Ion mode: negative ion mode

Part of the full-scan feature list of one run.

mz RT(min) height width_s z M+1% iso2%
174.864 15.10 1.3e1 17 - - -
167.878 15.10 6.1e0 7 - - -
101.930 15.12 1.4e1 9 - - -
260.820 15.12 1.3e1 6 - - -
216.855 15.12 1.2e1 11 - - -
154.945 15.17 1.2e1 32 - - -
199.853 15.19 1.5e1 14 - - -
262.822 15.20 1.2e1 7 - - -
947.206 15.22 1.2e1 9 - - -
240.877 15.24 1.4e1 13 - - -
134.894 15.25 1.5e1 10 - - -
829.190 15.25 8.1e0 9 - - -
190.892 15.25 8.1e0 8 - - -
161.895 15.31 1.6e1 23 - - -
1071.188 15.31 9.1e0 8 - - -
145.902 15.32 7.1e0 5 - - -
158.894 15.34 1.7e1 20 - - -
200.863 15.34 1.2e1 6 - - -
741.201 15.34 1.2e1 11 - - -
425.106 15.34 1.1e1 7 - - -
140.899 15.36 8.1e0 13 - - -
757.214 15.37 7.1e0 12 - - -
1037.185 15.39 1.2e1 11 - - -
769.198 15.39 1.1e1 12 - - -
982.288 15.41 7.1e0 9 - - -
594.175 15.42 1.4e1 7 - - -
199.855 15.42 1.4e1 11 - - -
143.902 15.42 1.0e1 10 - - -
123.905 15.42 1.0e1 6 - - -
148.902 15.44 8.1e0 12 - - -
795.171 15.48 9.1e0 8 - - -
159.896 15.51 1.6e1 6 - - -
146.900 15.51 1.5e1 10 - - -
923.264 15.51 1.1e1 6 - - -
125.900 15.51 1.1e1 10 - - -
154.949 15.53 1.2e1 11 - - -
144.895 15.56 1.2e1 7 - - -
140.900 15.56 7.1e0 8 - - -
161.897 15.58 1.0e1 8 - - -
806.216 15.61 1.4e1 7 - - -
156.895 15.61 1.1e1 10 - - -
154.946 15.63 1.1e1 17 - - -
132.926 15.63 1.0e1 14 - - -
947.215 15.65 1.6e1 8 - - -
159.890 15.65 1.5e1 8 - - -
1044.140 15.65 1.0e1 8 - - -
828.189 15.65 7.1e0 9 - - -
123.904 15.66 1.5e1 13 - - -
326.192 15.66 1.0e1 7 - - -
199.851 15.68 1.4e1 12 - - -
169.880 15.70 1.0e1 7 - - -
1008.259 15.70 8.1e0 6 - - -
125.935 15.71 6.1e0 7 - - -
144.922 15.73 1.6e1 9 - - -
125.926 15.75 9.1e0 12 - - -
855.223 15.78 9.8e0 8 - - -
833.229 15.80 9.8e0 11 - - -
812.200 15.80 8.1e0 4 - - -
1026.185 15.82 6.1e0 6 - - -
433.343 15.82 5.1e0 8 - - -
835.225 15.83 7.1e0 11 - - -
172.959 15.85 9.1e0 14 - - -
159.894 15.87 1.6e1 10 - - -
167.880 15.87 1.0e1 14 - - -
425.116 15.87 9.1e0 10 - - -
948.220 15.88 1.1e1 10 - - -
156.898 15.88 1.0e1 10 - - -
767.184 15.90 7.1e0 9 - - -
501.137 15.92 1.4e1 10 - - -
594.159 15.92 1.2e1 13 - - -
154.952 15.93 1.0e1 12 - - -
123.902 15.93 1.0e1 12 - - -
1148.183 15.95 1.1e1 5 - - -
806.225 15.97 7.1e0 8 - - -
834.216 15.97 6.1e0 12 - - -
232.930 16.00 9.1e0 11 - - -
234.820 16.02 6.1e0 9 - - -
125.932 16.04 1.6e1 17 - - -
741.175 16.04 1.1e1 11 - - -
297.242 16.04 5.1e0 9 - - -
433.332 16.05 1.4e1 6 - - -
1071.168 16.05 9.9e0 11 - - -
154.947 16.05 9.1e0 13 - - -
638.147 16.07 1.6e1 7 - - -
716.179 16.07 1.2e1 12 - - -
517.138 16.07 1.1e1 7 - - -
117.046 16.07 5.1e0 10 - - -
216.857 16.09 1.5e1 20 - - -
425.116 16.09 1.1e1 8 - - -
169.877 16.09 1.0e1 26 - - -
116.098 16.09 7.4e0 10 - - -
125.901 16.09 6.1e0 10 - - -
434.347 16.09 6.1e0 7 - - -
518.975 16.10 8.1e0 12 - - -
136.894 16.10 8.1e0 7 - - -
923.252 16.10 7.1e0 6 - - -
265.147 16.10 6.1e0 12 - - -
924.236 16.12 7.1e0 12 - - -
156.894 16.14 1.1e1 10 - - -
667.520 16.14 9.7e0 5 - - -
293.184 16.16 1.4e1 10 - - -
202.865 16.16 1.0e1 14 - - -
693.187 16.16 5.1e0 7 - - -
283.791 16.19 7.1e0 7 - - -
813.167 16.19 6.1e0 9 - - -
807.223 16.19 6.1e0 9 - - -
116.688 16.22 5.2e0 7 - - -
791.209 16.24 1.1e1 7 - - -
265.148 16.24 5.1e0 4 - - -
117.686 16.24 5.1e0 7 - - -
638.149 16.26 9.4e0 7 - - -
198.870 16.26 9.1e0 6 - - -
132.992 16.26 6.1e0 8 - - -
1043.132 16.26 6.1e0 5 - - -
162.898 16.27 7.6e0 26 - - -
113.993 16.27 5.1e0 10 - - -
218.984 16.27 4.6e0 8 - - -
805.182 16.29 1.0e1 6 - - -
128.035 16.29 9.1e0 11 - - -
792.226 16.31 7.1e0 8 - - -
325.186 16.33 1.6e1 28 - - -
113.989 16.33 6.5e0 14 - - -
114.936 16.34 1.3e1 5 - - -
116.828 16.34 5.1e0 8 - - -
116.252 16.34 3.0e0 6 - - -
400.716 16.34 3.0e0 8 - - -
183.863 16.38 6.1e0 6 - - -
568.990 16.38 3.0e0 8 - - -
198.866 16.41 1.3e1 13 - - -
594.175 16.41 9.1e0 13 - - -
283.778 16.43 7.1e0 8 - - -
318.978 16.43 6.1e0 8 - - -
116.741 16.43 5.1e0 6 - - -
830.982 16.44 3.0e0 8 - - -
368.973 16.46 1.5e1 23 - - -
293.180 16.46 1.2e1 13 - - -
116.094 16.46 1.2e1 11 - - -
714.201 16.48 1.4e1 8 - - -
213.824 16.48 4.1e0 8 - - -
637.152 16.51 1.5e1 13 - - -
383.707 16.51 1.4e1 10 - - -
714.183 16.51 1.3e1 11 - - -
136.894 16.51 9.1e0 8 - - -
116.608 16.51 6.1e0 7 - - -
176.851 16.51 5.1e0 14 - - -
184.865 16.53 1.1e1 9 - - -
101.189 16.53 4.1e0 10 - - -
169.881 16.55 5.1e0 9 - - -
134.899 16.56 1.1e1 10 - - -
486.294 16.56 7.1e0 8 - - -
485.295 16.61 1.2e1 8 - - -
293.184 16.61 1.2e1 6 - - -
116.800 16.61 7.1e0 9 - - -
221.815 16.61 3.0e0 8 - - -
384.716 16.63 8.1e0 9 1 38 -
136.890 16.63 5.1e0 14 - - -
117.375 16.63 4.1e0 15 - - -
217.853 16.63 4.1e0 9 - - -
293.181 16.65 1.7e1 16 - - -
234.828 16.65 1.0e1 12 - - -
116.750 16.65 8.9e0 7 - - -
189.870 16.65 4.1e0 6 - - -
714.191 16.68 1.5e1 7 - - -
125.930 16.68 1.0e1 36 - - -
593.159 16.68 6.1e0 7 - - -
117.774 16.68 5.1e0 10 - - -
116.678 16.68 3.0e0 7 - - -
168.990 16.70 1.1e1 14 - - -
100.653 16.70 3.0e0 7 - - -
132.927 16.72 1.5e1 6 - - -
369.308 16.72 5.1e0 7 - - -
114.464 16.72 3.0e0 6 - - -
166.995 16.75 6.1e0 12 - - -
142.883 16.75 5.1e0 15 - - -
117.626 16.77 4.1e0 6 - - -
213.811 16.77 3.0e0 12 - - -
341.007 16.77 2.0e0 5 - - -
168.994 16.78 7.1e0 10 - - -
117.871 16.78 5.1e0 13 - - -
128.039 16.78 4.4e0 14 - - -
118.367 16.78 4.1e0 7 - - -
172.957 16.80 5.1e0 9 - - -
789.213 16.80 4.1e0 7 - - -
117.243 16.80 4.1e0 9 - - -
368.977 16.82 1.4e1 21 - - -
178.840 16.82 8.1e0 7 - - -
117.118 16.82 7.9e0 6 - - -
135.973 16.82 4.1e0 4 - - -
425.100 16.84 5.1e0 9 - - -
125.926 16.84 5.1e0 17 - - -
187.094 16.84 3.1e0 9 - - -
117.861 16.85 3.1e0 8 - - -
383.708 16.87 7.1e0 8 - - -
117.038 16.87 4.1e0 8 - - -
116.042 16.87 4.1e0 7 - - -
117.154 16.87 3.0e0 9 - - -
118.931 16.89 6.1e0 9 - - -
218.983 16.89 6.1e0 12 - - -
593.177 16.89 5.6e0 9 - - -
150.921 16.89 2.0e0 10 - - -
102.935 16.90 1.3e1 65 - - -
101.352 16.90 6.1e0 6 - - -
101.416 16.90 2.0e0 5 - - -
397.225 16.92 9.1e0 6 - - -
117.280 16.92 5.0e0 5 - - -
114.470 16.92 2.0e0 8 - - -
234.818 16.94 6.1e0 11 - - -
117.251 16.94 2.0e0 7 - - -
114.934 16.95 7.8e0 8 - - -
178.845 16.97 9.1e0 11 - - -
167.876 16.97 6.1e0 9 - - -
222.839 16.97 6.1e0 8 - - -
101.239 16.97 4.1e0 10 - - -
1073.153 16.97 3.0e0 7 - - -
101.507 16.97 3.0e0 5 - - -
119.933 16.99 3.0e0 4 - - -
118.928 17.02 1.1e1 9 - - -
383.711 17.02 7.1e0 14 - - -
383.336 17.02 5.1e0 8 - - -
176.854 17.02 5.1e0 10 - - -
166.992 17.04 7.8e0 8 - - -
294.188 17.04 5.1e0 9 - - -
117.493 17.04 3.0e0 8 - - -
184.869 17.07 1.2e1 9 - - -
116.650 17.07 4.7e0 7 - - -
123.904 17.09 4.1e0 8 - - -
227.136 17.11 6.1e0 5 - - -
117.091 17.11 5.6e0 8 - - -
116.511 17.11 4.2e0 9 - - -
141.930 17.11 4.1e0 12 - - -
101.148 17.11 3.0e0 6 - - -
118.925 17.12 9.1e0 8 - - -
183.130 17.12 5.1e0 8 - - -
135.905 17.12 4.1e0 12 - - -
116.456 17.14 5.1e0 10 - - -
568.964 17.16 7.1e0 6 - - -
128.037 17.16 6.1e0 9 - - -
486.293 17.16 6.1e0 29 - - -
133.921 17.16 2.0e0 5 - - -
114.936 17.18 1.2e1 7 - - -
125.931 17.18 1.1e1 5 - - -
116.535 17.18 4.1e0 10 - - -
116.368 17.18 3.0e0 6 - - -
101.336 17.18 3.0e0 10 - - -
114.338 17.18 2.0e0 7 - - -
465.326 17.18 2.0e0 4 - - -
168.994 17.19 6.1e0 9 - - -
297.246 17.19 3.0e0 7 - - -
136.889 17.21 6.1e0 6 - - -
714.214 17.23 1.4e1 10 - - -
249.070 17.23 3.0e0 12 - - -
577.152 17.23 3.0e0 9 - - -
123.911 17.23 2.0e0 7 - - -
618.958 17.24 4.1e0 6 - - -
113.634 17.24 3.0e0 10 - - -
134.897 17.26 1.4e1 44 - - -
168.991 17.26 1.1e1 16 - - -
118.929 17.26 1.0e1 10 - - -
178.844 17.26 9.1e0 7 - - -
239.065 17.26 4.1e0 8 - - -
145.926 17.28 2.0e0 7 - - -
791.226 17.28 2.0e0 8 - - -
102.934 17.30 1.0e1 13 - - -
162.894 17.30 4.1e0 6 - - -
185.871 17.31 4.1e0 9 - - -
138.016 17.31 2.0e0 8 - - -
113.251 17.33 6.1e0 4 - - -
116.459 17.33 4.2e0 5 - - -
213.829 17.33 3.0e0 13 - - -
116.089 17.35 6.0e0 6 - - -
256.107 17.35 4.1e0 14 - - -
121.030 17.35 4.1e0 4 - - -
368.980 17.36 1.7e1 7 - - -
117.056 17.36 5.1e0 10 - - -
114.998 17.38 6.3e0 16 - - -
142.887 17.40 4.1e0 3 - - -
763.580 17.40 3.0e0 5 - - -
166.996 17.41 5.8e0 8 - - -
213.834 17.41 2.0e0 10 - - -
115.002 17.43 2.0e0 10 - - -
178.843 17.45 1.1e1 8 - - -
175.002 17.45 2.0e0 9 - - -
139.010 17.47 3.0e0 7 - - -
487.302 17.47 2.0e0 4 - - -
113.992 17.48 1.3e1 11 - - -
117.798 17.48 7.1e0 3 - - -
1007.223 17.50 3.0e0 7 - - -
199.856 17.52 1.1e1 8 - - -
116.787 17.53 4.1e0 7 - - -
132.993 17.57 1.3e1 17 - - -
167.880 17.62 1.4e1 7 - - -
115.883 17.62 4.1e0 9 - - -
517.133 17.67 8.1e0 10 - - -
496.961 17.69 1.6e1 6 - - -
948.210 17.70 1.3e1 10 - - -
265.955 17.70 1.1e1 9 - - -
174.002 17.72 1.0e1 8 - - -
757.834 17.74 1.4e1 7 - - -
1003.273 17.75 9.2e0 7 - - -
773.810 17.75 8.1e0 8 - - -
598.582 18.06 1.4e1 8 - - -
623.554 18.06 1.4e1 10 - - -
220.832 18.08 1.6e1 8 - - -
573.608 18.11 1.2e1 7 - - -
436.677 18.16 1.6e1 18 - - -
786.471 18.16 1.5e1 7 - - -
355.715 18.18 1.7e1 10 - - -
475.670 18.20 1.2e1 8 - - -
142.901 18.21 1.4e1 8 - - -
257.830 18.21 1.4e1 6 - - -
747.546 18.23 1.1e1 11 - - -
249.818 18.25 1.5e1 7 - - -
148.901 18.25 1.3e1 24 - - -
103.923 18.25 1.3e1 17 - - -
235.929 18.25 1.2e1 4 - - -
377.706 18.25 9.6e0 6 - - -
548.609 18.26 1.6e1 9 - - -
192.893 18.26 1.2e1 11 - - -
245.818 18.26 1.1e1 7 - - -
494.731 18.30 1.1e1 8 - - -
407.715 18.33 1.4e1 10 - - -
187.891 18.38 1.6e1 11 - - -
444.697 18.38 1.3e1 10 - - -
274.857 18.40 1.6e1 7 - - -
644.593 18.40 1.2e1 5 - - -
235.927 18.42 9.1e0 9 - - -
511.618 18.42 9.0e0 11 - - -
358.715 18.43 1.4e1 8 - - -
263.828 18.45 1.1e1 9 - - -
259.824 18.47 1.1e1 8 - - -
186.887 18.47 9.1e0 6 - - -
231.825 18.47 8.1e0 10 - - -
145.897 18.47 8.1e0 9 - - -
509.625 18.47 8.0e0 6 - - -
143.897 18.49 1.6e1 11 - - -
243.816 18.52 1.0e1 8 - - -
592.580 18.54 1.4e1 8 - - -
519.624 18.54 9.1e0 6 - - -
405.712 18.55 1.3e1 13 - - -
365.733 18.55 1.1e1 10 - - -
436.687 18.55 7.1e0 9 - - -
262.825 18.57 1.2e1 12 - - -
257.827 18.57 9.1e0 11 - - -
262.819 18.59 1.0e1 8 - - -
189.890 18.59 9.1e0 11 - - -
322.751 18.59 8.9e0 8 - - -
233.822 18.59 6.1e0 12 - - -
116.932 18.60 9.1e0 12 - - -
556.637 18.60 7.1e0 10 - - -
497.716 18.62 5.3e0 9 - - -
510.622 18.66 9.1e0 14 - - -
542.749 18.66 6.3e0 10 - - -
190.894 18.67 1.6e1 9 - - -
444.677 18.67 1.2e1 14 - - -
142.896 18.67 1.1e1 15 - - -
358.723 18.67 1.0e1 9 - - -
219.832 18.72 1.0e1 10 - - -
393.827 18.74 1.3e1 9 - - -
490.755 18.74 5.1e0 10 - - -
365.734 18.76 9.1e0 7 - - -
233.816 18.76 5.1e0 7 - - -
395.853 18.76 4.1e0 8 - - -
216.832 18.79 1.6e1 17 - - -
298.799 18.83 1.6e1 10 - - -
503.619 18.83 8.5e0 17 - - -
217.840 18.84 1.2e1 7 - - -
218.829 18.84 1.2e1 8 - - -
145.906 18.84 8.1e0 4 - - -
552.619 18.84 7.5e0 7 - - -
458.752 18.84 4.1e0 8 - - -
301.810 18.86 1.5e1 8 - - -
439.686 18.86 4.1e0 11 - - -
190.888 18.88 1.4e1 14 - - -
184.894 18.88 1.2e1 11 - - -
672.557 18.88 4.1e0 11 - - -
140.905 18.89 9.8e0 7 - - -
359.727 18.89 9.1e0 6 - - -
347.791 18.89 5.1e0 9 - - -
219.867 18.91 6.0e0 6 - - -
613.648 18.94 6.5e0 6 - - -
249.822 18.94 6.1e0 7 - - -
523.725 18.94 5.2e0 6 - - -
388.840 18.96 1.3e1 7 - - -
145.903 18.96 1.1e1 19 - - -
304.878 18.96 8.1e0 10 - - -
364.721 18.98 1.2e1 10 - - -
270.866 18.98 1.0e1 7 - - -
405.717 18.98 7.1e0 8 - - -
570.639 18.98 5.1e0 11 - - -
186.893 19.00 6.1e0 6 - - -
345.866 19.00 4.1e0 9 - - -
629.654 19.01 5.1e0 10 - - -
361.724 19.03 1.2e1 8 - - -
247.818 19.03 7.1e0 6 - - -
142.897 19.05 1.0e1 6 - - -
316.872 19.05 1.0e1 12 - - -
190.932 19.06 1.3e1 3 - - -
340.870 19.06 8.1e0 9 - - -
445.699 19.06 6.6e0 10 - - -
521.710 19.06 4.1e0 10 - - -
